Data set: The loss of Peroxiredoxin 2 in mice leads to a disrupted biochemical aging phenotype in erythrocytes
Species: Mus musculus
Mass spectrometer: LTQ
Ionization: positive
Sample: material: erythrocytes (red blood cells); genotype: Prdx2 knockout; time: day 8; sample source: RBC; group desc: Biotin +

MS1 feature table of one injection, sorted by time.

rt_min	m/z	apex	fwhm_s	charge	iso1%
4.92	628.0	9.0e3	3	-	-
4.92	744.6	8.9e3	3	-	-
4.92	129.1	5.0e4	96	-	-
4.92	574.2	2.0e4	6	1	41
4.92	676.5	1.9e4	3	-	-
4.92	525.9	1.2e4	3	-	-
4.92	156.3	1.0e4	10	-	-
4.92	666.5	9.9e3	2	-	-
4.92	826.1	8.6e3	3	-	-
4.92	488.3	8.4e3	6	-	-
4.93	288.2	4.4e4	2	-	-
4.93	262.1	3.8e4	3	-	-
4.93	410.4	3.7e4	8	-	-
4.93	267.2	2.7e4	4	-	-
4.93	629.8	1.3e4	6	-	-
4.93	654.7	1.3e4	2	-	-
4.93	700.4	1.1e4	3	-	-
4.93	787.3	9.7e3	2	-	-
4.93	530.3	8.5e3	8	-	-
4.93	804.7	8.1e3	3	-	-
4.93	634.7	7.8e3	3	-	-
4.94	333.1	3.1e4	2	-	-
4.94	524.9	1.4e4	2	-	-
4.94	623.3	1.0e4	4	-	-
4.94	403.0	6.9e4	2	-	-
4.94	586.2	6.3e4	2	1	23
4.94	399.2	5.8e4	3	-	-
4.94	547.3	5.2e4	3	1	40
4.94	591.4	5.2e4	3	1	30
4.94	503.3	4.7e4	3	1	33
4.94	361.2	3.3e4	3	-	-
4.94	635.5	2.7e4	4	-	-
4.94	400.2	2.6e4	3	-	-
4.94	408.1	2.4e4	2	-	-
4.94	405.1	2.3e4	2	-	-
4.94	636.4	2.2e4	3	-	-
4.94	569.0	1.5e4	2	-	-
4.94	688.9	1.2e4	3	-	-
4.94	453.0	7.0e3	3	-	-
4.94	472.2	6.9e3	3	-	-
4.95	356.1	6.3e4	2	-	-
4.95	630.3	2.4e4	3	-	-
4.95	473.3	1.8e4	3	-	-
4.95	674.2	1.1e4	4	-	-
4.95	633.8	1.1e4	5	-	-
4.95	474.4	1.0e4	1	-	-
4.95	521.2	1.0e4	6	-	-
4.95	430.3	9.1e3	3	-	-
4.96	518.2	2.7e4	2	-	-
4.96	444.1	2.1e4	3	-	-
4.96	544.2	1.4e4	7	-	-
4.96	947.9	1.2e4	2	-	-
4.96	594.5	8.2e3	3	-	-
4.96	496.9	8.2e3	3	-	-
4.96	482.0	7.4e3	5	-	-
4.96	125.2	7.4e3	14	-	-
4.97	330.1	6.8e4	2	-	-
4.97	329.2	4.7e4	6	-	-
4.97	352.2	4.7e4	2	-	-
4.97	389.1	4.7e4	2	-	-
4.97	351.3	3.4e4	2	-	-
4.97	388.2	3.2e4	3	-	-
4.97	331.1	2.9e4	6	-	-
4.97	452.4	2.4e4	3	-	-
4.97	296.1	1.9e4	6	-	-
4.97	459.4	1.4e4	3	-	-
4.97	566.3	9.0e3	5	-	-
4.97	107.1	9.0e3	11	-	-
4.97	486.2	8.9e3	6	-	-
4.97	113.2	1.3e4	19	-	-
4.97	536.1	7.4e3	3	-	-
4.98	314.1	2.7e4	3	-	-
4.98	362.2	2.3e4	3	-	-
4.98	743.6	7.1e3	9	-	-
4.99	464.3	7.1e3	4	-	-
4.99	505.4	2.6e4	3	1	48
4.99	805.6	1.6e4	3	-	-
4.99	406.2	1.2e4	7	-	-
4.99	507.3	1.1e4	6	-	-
4.99	706.3	8.8e3	2	-	-
4.99	645.7	7.7e3	3	-	-
5.00	311.2	6.3e4	2	-	-
5.00	500.3	2.7e4	3	-	-
5.00	576.2	2.6e4	2	1	59
5.00	523.1	2.1e4	3	-	-
5.00	522.2	1.9e4	2	-	-
5.00	365.2	1.6e4	4	-	-
5.00	524.2	1.5e4	3	-	-
5.00	520.4	1.2e4	3	-	-
5.00	590.9	1.2e4	2	-	-
5.00	607.4	1.1e4	3	-	-
5.00	637.4	1.1e4	5	-	-
5.00	617.2	9.3e3	4	-	-
5.00	603.0	7.8e3	3	-	-
5.00	571.3	7.6e3	4	-	-
5.00	508.6	7.1e3	5	-	-
5.01	328.1	5.1e4	2	-	-
5.01	299.2	4.4e4	9	-	-
5.01	463.9	1.4e4	4	-	-
5.01	566.6	1.2e4	4	-	-
